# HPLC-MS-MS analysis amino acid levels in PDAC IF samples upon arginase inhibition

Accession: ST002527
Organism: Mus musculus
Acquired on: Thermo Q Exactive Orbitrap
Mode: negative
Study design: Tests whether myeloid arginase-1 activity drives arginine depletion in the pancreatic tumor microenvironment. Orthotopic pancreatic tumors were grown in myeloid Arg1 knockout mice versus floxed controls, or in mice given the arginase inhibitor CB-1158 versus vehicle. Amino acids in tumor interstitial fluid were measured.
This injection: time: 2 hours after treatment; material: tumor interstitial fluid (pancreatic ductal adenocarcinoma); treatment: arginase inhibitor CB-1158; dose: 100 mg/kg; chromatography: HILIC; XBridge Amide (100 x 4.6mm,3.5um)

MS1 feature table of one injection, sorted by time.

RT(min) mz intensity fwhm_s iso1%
12.11 257.0452 3.7e4 21 -
12.11 145.1628 3.0e4 22 -
12.11 151.0515 2.3e4 164 -
12.13 281.0897 6.8e4 38 -
12.13 152.1154 5.1e4 26 -
12.13 235.1156 4.7e4 23 -
12.13 203.0567 3.5e4 40 -
12.13 255.1076 3.4e4 23 -
12.13 241.2173 2.3e4 160 -
12.16 138.0891 2.8e5 15 -
12.16 152.1092 2.2e5 29 -
12.16 227.1014 1.0e5 31 -
12.16 219.0891 6.7e4 28 -
12.16 91.0506 4.7e4 209 -
12.16 209.0812 3.3e4 25 -
12.16 221.0863 2.9e4 28 -
12.16 322.1551 2.6e4 25 -
12.16 303.0876 2.2e4 22 -
12.16 211.0783 1.9e4 10 -
12.18 89.0373 5.5e4 9 -
12.18 110.8990 5.3e4 157 -
12.18 182.1155 4.1e4 29 -
12.18 161.0933 2.2e4 23 -
12.18 165.0891 2.0e4 28 -
12.21 138.1550 9.8e4 31 -
12.21 241.0862 5.5e4 21 -
12.21 319.0638 5.3e4 16 -
12.21 241.0713 3.3e4 34 -
12.23 159.1140 2.6e5 28 8
12.23 182.1094 1.4e5 32 -
12.23 145.1044 8.4e4 15 -
12.23 265.1157 6.4e4 35 -
12.23 145.0925 6.1e4 25 -
12.23 125.8999 4.4e4 16 -
12.23 145.1061 3.7e4 12 -
12.23 133.0193 2.4e4 31 -
12.23 327.0778 1.9e4 13 -
12.26 243.0752 1.1e5 28 -
12.26 141.0112 5.5e4 13 -
12.26 251.0895 4.6e4 31 -
12.26 247.1661 3.1e4 21 -
12.26 249.1003 2.8e4 24 -
12.28 89.0372 4.3e4 6 -
12.28 125.9003 3.7e4 19 -
12.28 187.0614 2.3e4 53 -
12.28 145.0780 2.1e4 13 -
12.28 119.0316 2.0e4 13 -
12.31 85.0082 2.5e4 16 -
12.38 98.9719 6.7e5 22 -
12.38 89.0025 6.7e4 15 -
12.38 141.0112 5.8e4 27 -
12.38 138.0507 4.7e4 13 -
12.43 238.9117 2.5e4 31 -
12.43 170.9024 2.2e4 44 -
12.43 311.1688 1.9e4 27 -
12.45 103.0400 5.6e5 10 -
12.48 141.0793 2.5e4 38 -
12.48 130.0925 2.5e4 111 -
12.50 139.0996 1.9e4 17 -
12.53 138.0892 8.8e4 18 -
12.53 178.9451 8.2e4 38 -
12.53 100.9687 2.7e4 33 -
12.53 141.0632 2.4e4 39 -
12.53 229.0120 2.0e4 31 -
12.58 119.0171 7.0e5 15 -
12.58 141.0245 2.6e4 91 -
12.60 176.9494 1.4e5 109 -
12.60 121.0139 2.8e4 140 -
12.60 296.9374 2.2e4 38 -
12.63 130.0824 2.2e4 60 -
12.65 125.9001 4.9e4 18 -
12.65 119.0305 2.7e4 53 -
12.68 98.9719 6.7e5 14 -
12.68 130.0510 1.5e5 12 -
12.70 156.9842 2.8e4 91 -
12.73 323.1463 2.9e4 21 -
12.73 138.1541 2.2e4 38 -
12.76 136.1014 2.5e4 101 -
12.83 103.0400 5.7e5 13 -
12.83 135.0298 5.4e4 6 -
12.83 114.9363 4.7e4 8 -
12.85 119.0171 6.9e5 29 -
12.88 103.0401 5.3e5 8 -
12.88 270.9349 1.9e4 88 -
12.91 89.0150 5.0e4 38 -
12.93 89.0027 6.5e4 8 -
12.93 141.0116 5.6e4 42 -
12.93 173.1296 2.0e4 20 -
12.96 103.0400 5.7e5 11 -
12.96 285.2708 2.0e4 44 -
13.01 156.9855 2.7e4 9 -
13.01 227.9997 2.2e4 103 -
13.01 336.9716 1.9e4 15 -
13.03 61.0203 3.1e4 14 -
13.06 89.0017 7.9e4 9 -
13.08 239.0326 1.8e4 17 -
13.11 125.9003 4.0e4 23 -
13.16 226.9965 2.7e5 147 -
13.16 130.0511 1.9e5 30 -
13.16 142.9987 6.7e4 29 -
13.16 114.9363 5.2e4 35 -
13.16 260.9526 1.9e4 37 -
13.19 290.9047 1.9e4 79 -
13.21 75.0089 4.3e5 182 -
13.21 89.0153 5.7e4 14 -
13.21 125.9001 4.0e4 21 -
13.21 257.1144 2.1e4 74 -
13.26 119.0306 3.1e4 53 -
13.26 200.9859 2.1e4 108 -
13.26 154.9953 1.9e4 11 -
13.31 175.9534 1.9e4 96 -
13.34 119.0171 7.3e5 47 -
13.34 140.9863 3.2e4 58 -
13.34 236.9161 2.9e4 40 -
13.34 156.9857 2.0e4 9 -
13.36 89.0154 6.1e4 17 -
13.36 155.0084 2.0e4 53 -
13.39 89.0346 5.8e4 18 -
13.41 89.0472 8.2e4 23 -
13.44 75.0089 4.2e5 23 -
13.44 141.0110 4.8e4 23 -
13.46 228.9935 8.9e4 154 -
13.46 61.9893 4.6e4 8 -
13.49 105.0458 7.9e4 229 -
13.57 61.0196 3.3e4 26 -
13.59 114.9363 4.5e4 11 -
13.59 135.0298 3.6e4 24 -
13.59 154.9953 2.0e4 9 -
13.62 140.9863 2.7e4 27 -
13.62 130.0602 2.1e4 58 -
13.64 90.0280 8.4e5 6 -
13.64 89.0023 8.6e4 14 -
13.64 61.0203 3.4e4 26 -
13.67 89.0343 7.4e4 24 -
13.69 142.9987 5.2e4 21 -
13.69 276.9317 2.1e4 26 -
13.69 332.9516 1.9e4 102 -
13.72 88.9935 9.2e4 32 -
13.79 121.0313 6.6e4 93 -
13.79 60.0198 3.3e4 43 -
13.79 320.9973 1.9e4 81 -
13.82 268.7789 7.5e4 84 -
13.85 75.0089 4.4e5 15 -
13.85 89.0158 5.4e4 24 -
13.87 141.0115 5.6e4 52 -
13.87 89.0437 3.8e4 26 -
13.87 156.9843 2.8e4 58 -
13.87 164.0354 1.9e4 20 -
13.90 92.0346 1.6e5 186 -
13.92 125.9002 5.7e4 52 -
13.92 142.9987 4.4e4 18 -
13.92 130.0605 2.8e4 27 -
13.92 254.0154 2.6e4 69 -
13.95 89.0017 1.0e5 20 -
13.95 114.9363 4.2e4 24 -
13.97 89.0365 4.4e4 17 -
13.97 60.0198 3.5e4 9 -
13.97 121.0128 2.3e4 127 -
13.97 257.1143 1.9e4 17 -
14.00 89.0553 8.9e4 29 -
14.00 119.0306 3.6e4 52 -
14.05 75.0089 4.7e5 15 -
14.07 60.0198 2.9e4 18 -
14.07 89.0370 2.7e4 9 -
14.15 279.9970 2.3e4 68 -
14.18 119.0171 6.8e5 20 -
14.18 154.9953 2.0e4 24 -
14.20 89.0275 1.9e5 18 -
14.20 89.0561 8.7e4 24 -
14.20 330.9559 6.3e4 105 -
14.20 114.9363 3.6e4 11 -
14.20 371.0065 2.2e4 71 -
14.20 141.0789 2.1e4 104 -
14.23 156.9857 2.3e4 15 -
14.25 75.0089 4.8e5 9 -
14.25 130.0511 2.1e5 78 -
14.25 141.0116 4.7e4 15 -
14.28 142.9987 3.5e4 11 -
14.33 75.0089 5.0e5 8 -
14.35 125.9002 5.5e4 12 -
14.35 89.0342 5.1e4 12 -
14.38 124.0405 4.5e5 129 -
14.38 88.9941 9.7e4 14 -
14.38 130.0606 2.8e4 18 -
14.40 89.0473 9.8e4 24 -
14.40 135.0301 4.0e4 29 -
14.43 89.0150 5.4e4 26 -
14.45 119.0172 5.9e5 8 -
14.45 75.0089 5.4e5 6 -
14.48 142.9987 3.4e4 12 -
14.50 141.0115 4.5e4 30 -
14.53 92.0346 2.2e5 23 -
14.53 89.0023 9.9e4 36 -
14.53 89.0480 9.1e4 18 -
14.53 270.7786 6.6e4 82 -
14.55 88.9934 1.0e5 29 -
14.58 126.9051 3.6e5 129 -
14.58 180.8404 8.9e4 73 -
14.58 272.7757 2.1e4 73 -
14.60 75.0089 5.8e5 17 2
